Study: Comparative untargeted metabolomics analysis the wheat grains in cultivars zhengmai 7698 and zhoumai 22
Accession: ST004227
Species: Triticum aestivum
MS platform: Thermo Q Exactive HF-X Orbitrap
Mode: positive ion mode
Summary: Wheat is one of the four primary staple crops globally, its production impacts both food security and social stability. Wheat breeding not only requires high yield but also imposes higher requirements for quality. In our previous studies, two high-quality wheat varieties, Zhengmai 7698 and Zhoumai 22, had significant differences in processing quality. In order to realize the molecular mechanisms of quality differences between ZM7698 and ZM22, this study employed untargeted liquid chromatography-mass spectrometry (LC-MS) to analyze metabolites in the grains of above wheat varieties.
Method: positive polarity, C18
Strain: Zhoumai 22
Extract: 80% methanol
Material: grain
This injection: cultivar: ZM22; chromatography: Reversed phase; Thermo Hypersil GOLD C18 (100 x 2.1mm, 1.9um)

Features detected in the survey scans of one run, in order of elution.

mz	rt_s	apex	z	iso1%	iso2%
546.903	562	9.0e6	2	68	-
109.065	562	8.8e6	-	-	-
300.848	562	7.6e6	-	-	-
111.081	562	6.5e6	-	-	-
628.497	562	6.5e6	-	-	-
221.226	562	6.4e6	-	-	-
654.296	562	4.7e6	-	-	-
117.070	562	4.6e6	-	-	-
424.896	562	4.5e6	-	-	-
196.206	562	3.8e6	-	-	-
184.073	563	2.4e7	-	-	-
586.309	563	2.2e7	1	32	-
119.086	563	1.8e7	-	-	-
121.101	563	1.6e7	-	-	-
165.164	563	1.4e7	-	-	-
221.190	563	1.2e7	-	-	-
203.180	563	8.8e6	-	-	-
570.504	563	8.1e6	2	79	-
303.652	563	7.4e6	-	-	-
500.191	563	6.9e6	-	-	-
185.173	563	6.9e6	-	-	-
171.157	563	5.8e6	-	-	-
438.220	563	5.7e6	-	-	-
109.101	563	2.7e7	-	-	-
263.230	563	2.1e7	-	-	-
114.092	563	1.7e7	-	-	-
350.236	563	1.5e7	-	-	-
399.308	563	1.3e7	1	28	-
263.220	563	1.1e7	-	-	-
509.287	563	8.4e6	-	-	-
580.292	563	8.0e6	-	-	-
491.276	563	7.3e6	-	-	-
689.226	563	6.1e6	-	-	-
261.221	563	4.7e6	-	-	-
176.152	563	4.5e6	-	-	-
302.283	564	2.9e7	1	23	-
133.101	564	1.9e7	-	-	-
207.174	564	1.5e7	-	-	-
621.238	564	1.4e7	1	32	-
168.138	564	1.3e7	-	-	-
280.235	564	1.2e7	-	-	-
280.297	564	1.1e7	-	-	-
139.112	564	7.1e6	-	-	-
407.776	564	6.4e6	-	-	-
140.107	564	5.8e6	-	-	-
615.222	564	4.8e6	-	-	-
485.360	564	4.8e6	-	-	-
311.256	564	4.3e6	-	-	-
433.207	564	4.3e6	-	-	-
131.085	564	4.1e6	-	-	-
135.117	564	1.6e7	-	-	-
263.224	564	7.8e6	-	-	-
368.208	564	5.9e6	-	-	-
495.308	564	4.6e6	-	-	-
302.150	565	2.5e7	1	19	-
401.266	565	1.4e7	1	28	-
179.143	565	1.2e7	-	-	-
301.920	565	9.7e6	-	-	-
302.575	565	9.2e6	-	-	-
489.309	565	4.9e6	-	-	-
473.266	565	4.8e6	-	-	-
348.238	565	2.2e7	-	-	-
541.335	565	1.8e7	-	-	-
547.520	565	1.1e7	-	-	-
547.234	565	8.2e6	-	-	-
247.233	565	7.6e6	-	-	-
302.190	565	6.9e6	-	-	-
195.174	565	4.9e6	-	-	-
550.891	565	3.7e6	-	-	-
302.346	565	2.0e7	-	-	-
221.636	565	1.2e7	-	-	-
280.302	565	7.8e6	-	-	-
473.197	565	4.5e6	-	-	-
498.901	565	4.4e6	-	-	-
520.265	566	7.9e6	-	-	-
417.240	566	4.8e6	-	-	-
300.962	566	4.2e6	-	-	-
498.282	566	4.0e6	-	-	-
585.412	566	1.8e7	1	39	-
501.196	566	9.3e6	-	-	-
349.241	566	6.1e6	-	-	-
251.237	566	4.2e6	-	-	-
479.215	567	2.1e7	1	29	-
469.366	567	5.5e6	-	-	-
280.249	567	1.4e7	-	-	-
476.375	567	1.1e7	2	62	-
615.497	567	7.1e6	2	79	-
465.333	568	9.2e6	-	-	-
458.235	568	8.3e6	-	-	-
718.493	568	7.3e6	1	52	-
801.540	568	5.3e6	-	-	-
596.434	568	4.8e6	-	-	-
463.281	568	4.5e6	-	-	-
221.640	568	4.5e6	-	-	-
336.747	568	2.8e7	2	33	-
513.885	568	1.7e7	2	78	-
739.507	568	1.0e7	1	47	-
529.206	568	8.0e6	-	-	-
633.470	568	6.6e6	-	-	-
350.303	568	6.1e6	-	-	-
424.261	568	5.4e6	-	-	-
281.248	568	3.8e6	-	-	-
499.129	569	1.3e7	1	42	24
587.900	569	1.1e7	2	84	-
393.229	569	9.6e6	-	-	-
507.225	569	9.0e6	-	-	-
497.288	569	8.2e6	-	-	-
760.486	569	5.9e6	1	45	-
449.303	569	4.0e6	-	-	-
504.306	569	4.0e6	-	-	-
443.351	569	3.9e6	-	-	-
367.284	569	2.7e7	1	18	-
319.194	569	2.4e7	1	29	-
317.206	569	2.3e7	-	-	-
760.584	569	2.2e7	-	-	-
459.171	569	2.1e7	1	25	-
399.249	569	1.5e7	-	-	-
461.218	569	1.2e7	1	41	-
793.514	569	1.2e7	1	52	-
265.253	569	8.5e6	1	18	-
1013.602	569	7.7e6	-	-	-
691.389	569	6.7e6	1	60	-
349.283	569	6.6e6	-	-	-
369.300	569	5.4e6	-	-	-
366.770	569	5.2e6	-	-	-
521.141	569	5.1e6	-	-	-
527.158	569	4.3e6	-	-	-
279.232	570	2.9e7	-	-	-
671.456	570	2.6e7	1	43	11
575.503	570	1.7e7	1	44	-
496.361	570	1.4e7	-	-	-
469.082	570	8.6e6	1	34	-
366.269	570	6.5e6	-	-	-
621.440	570	5.4e6	-	-	-
731.542	570	5.4e6	1	44	-
685.376	570	5.0e6	-	-	-
739.444	570	4.9e6	1	39	-
627.457	570	4.0e6	-	-	-
435.224	570	3.8e6	-	-	-
391.183	570	2.3e7	1	24	-
393.242	570	2.1e7	1	21	-
716.522	570	2.0e7	1	39	-
423.259	570	1.6e7	-	-	-
474.378	570	1.5e7	1	25	-
623.403	570	1.1e7	1	42	-
295.225	570	6.9e6	-	-	-
379.227	570	6.6e6	-	-	-
375.320	570	5.9e6	-	-	-
376.809	570	5.2e6	-	-	-
273.180	570	4.7e6	-	-	-
385.293	570	4.1e6	-	-	-
378.333	571	1.0e7	-	-	-
349.206	571	7.7e6	-	-	-
1104.758	571	4.9e6	1	79	58
364.282	571	4.8e6	-	-	-
469.329	571	4.4e6	-	-	-
377.213	572	1.4e7	-	-	-
377.406	572	9.6e6	-	-	-
437.193	572	5.9e6	-	-	-
331.215	572	5.6e6	-	-	-
409.161	572	4.3e6	-	-	-
655.491	572	1.2e7	1	49	-
259.245	572	8.4e6	-	-	-
587.549	572	6.9e6	1	44	-
385.165	572	5.0e6	-	-	-
613.407	572	5.0e6	1	42	-
351.286	572	3.9e6	-	-	-
738.504	573	2.0e7	-	-	-
300.290	573	1.0e7	1	27	-
311.219	573	5.5e6	-	-	-
643.527	573	5.4e6	-	-	-
427.316	573	4.9e6	1	35	-
1014.605	573	4.1e6	-	-	-
480.308	573	2.3e7	1	25	-
524.272	573	9.5e6	1	27	-
597.413	573	6.7e6	1	37	-
917.720	573	5.1e6	1	66	-
256.079	573	4.7e6	-	-	-
410.762	574	1.5e7	2	46	-
405.334	574	1.2e7	1	29	-
490.789	574	7.0e6	-	-	-
483.308	574	5.8e6	1	28	-
181.038	574	8.6e6	-	-	-
444.785	574	6.6e6	2	55	-
745.479	574	6.3e6	1	45	-
349.272	574	6.0e6	-	-	-
339.290	574	5.1e6	-	-	-
167.023	574	5.0e6	-	-	-
133.003	574	4.2e6	-	-	-
350.266	574	3.9e6	-	-	-
419.313	575	7.2e6	1	25	-
865.529	575	5.1e6	1	76	-
485.264	575	4.8e6	-	-	-
818.528	575	4.6e6	-	-	-
507.270	576	1.4e7	1	23	-
529.251	576	1.2e7	1	25	-
612.325	576	8.0e6	1	35	-
135.033	576	5.9e6	-	-	-
407.275	576	4.0e6	-	-	-
276.652	576	2.2e7	2	24	-
